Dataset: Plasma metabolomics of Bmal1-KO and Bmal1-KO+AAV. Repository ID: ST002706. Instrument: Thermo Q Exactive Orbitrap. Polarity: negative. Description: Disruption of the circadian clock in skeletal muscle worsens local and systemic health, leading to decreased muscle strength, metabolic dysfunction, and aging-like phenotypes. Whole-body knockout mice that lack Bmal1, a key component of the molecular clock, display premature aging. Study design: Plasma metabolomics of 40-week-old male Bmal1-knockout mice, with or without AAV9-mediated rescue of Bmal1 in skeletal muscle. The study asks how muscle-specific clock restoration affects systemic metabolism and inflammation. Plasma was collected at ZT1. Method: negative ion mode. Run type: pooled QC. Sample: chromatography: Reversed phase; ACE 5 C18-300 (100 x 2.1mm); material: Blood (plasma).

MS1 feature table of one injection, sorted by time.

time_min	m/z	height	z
0.84	85.982	4.0e4	-
0.84	203.844	3.7e4	-
0.84	199.899	2.5e4	-
0.84	148.025	2.3e4	-
0.85	94.996	5.5e4	-
0.85	225.897	4.6e4	-
0.85	141.002	3.2e4	-
0.85	140.954	2.3e4	-
0.85	103.920	2.0e4	-
0.85	201.039	1.9e4	-
0.86	149.025	1.0e5	-
0.86	96.011	9.2e4	-
0.86	161.850	1.3e5	-
0.86	253.843	1.2e5	-
0.86	179.936	4.3e4	-
0.86	257.836	4.2e4	-
0.86	206.984	3.2e4	-
0.86	255.994	2.3e4	-
0.86	258.818	2.3e4	-
0.86	219.864	2.1e4	-
0.86	211.831	2.1e4	-
0.86	212.929	2.1e4	-
0.87	164.999	1.4e5	-
0.87	255.840	1.2e5	-
0.87	154.070	4.6e4	-
0.87	170.043	4.2e4	-
0.87	247.986	2.5e4	-
0.87	156.967	2.2e4	-
0.87	126.905	1.4e5	-
0.87	222.958	3.9e4	-
0.87	232.914	3.3e4	-
0.87	265.015	2.2e4	-
0.88	182.896	4.0e4	-
0.88	150.947	3.8e4	-
0.88	210.992	2.5e4	-
0.88	136.932	1.9e4	-
0.88	300.974	1.9e4	-
0.88	209.834	1.8e5	-
0.88	148.949	7.6e4	-
0.89	200.933	2.3e4	-
0.89	180.899	1.2e5	-
0.89	149.009	2.3e4	-
0.90	259.816	1.0e5	-
0.90	166.924	7.7e4	-
0.90	219.845	6.9e4	-
0.90	221.842	3.8e4	-
0.90	191.056	2.7e4	-
0.91	256.822	2.6e4	-
0.91	267.994	2.6e4	-
0.91	199.936	2.4e4	-
0.91	253.827	1.9e4	-
0.91	110.976	4.3e4	-
0.91	259.986	3.5e4	-
0.91	239.928	3.3e4	-
0.91	238.931	2.5e4	-
0.91	241.925	2.0e4	-
0.92	265.850	3.3e4	-
0.92	127.022	1.9e4	-
0.92	142.996	3.4e4	-
0.92	114.056	3.2e4	-
0.93	132.967	2.4e4	-
0.93	75.008	1.2e5	-
0.93	170.833	6.6e4	-
0.93	341.108	4.2e4	-
0.94	168.836	4.8e4	-
0.94	222.985	3.3e4	-
0.94	174.828	2.3e4	-
0.94	172.830	4.5e4	-
0.95	387.114	1.0e5	1
0.95	230.955	3.5e4	-
0.95	249.957	1.9e4	-
0.96	377.085	1.2e5	1
0.96	143.072	4.8e4	-
0.96	241.014	4.2e4	-
0.96	244.014	3.9e4	-
0.96	224.028	3.5e4	-
0.96	250.145	3.2e4	-
0.96	331.026	3.1e4	-
0.96	165.069	2.9e4	-
0.96	237.108	2.8e4	-
0.96	202.046	2.7e4	-
0.96	248.998	2.6e4	-
0.96	134.894	2.2e4	-
0.96	213.017	2.0e4	-
0.96	316.131	1.5e5	1
0.96	267.169	1.4e5	-
0.96	263.038	1.3e5	1
0.96	269.055	1.3e5	-
0.96	273.177	1.2e5	-
0.96	228.048	1.2e5	1
0.96	253.082	1.1e5	-
0.96	159.047	9.1e4	-
0.96	233.005	9.0e4	-
0.96	218.058	7.7e4	-
0.96	240.002	6.9e4	-
0.96	357.138	5.7e4	-
0.96	184.093	5.4e4	-
0.96	149.018	5.4e4	-
0.96	234.057	4.8e4	-
0.96	259.027	4.7e4	-
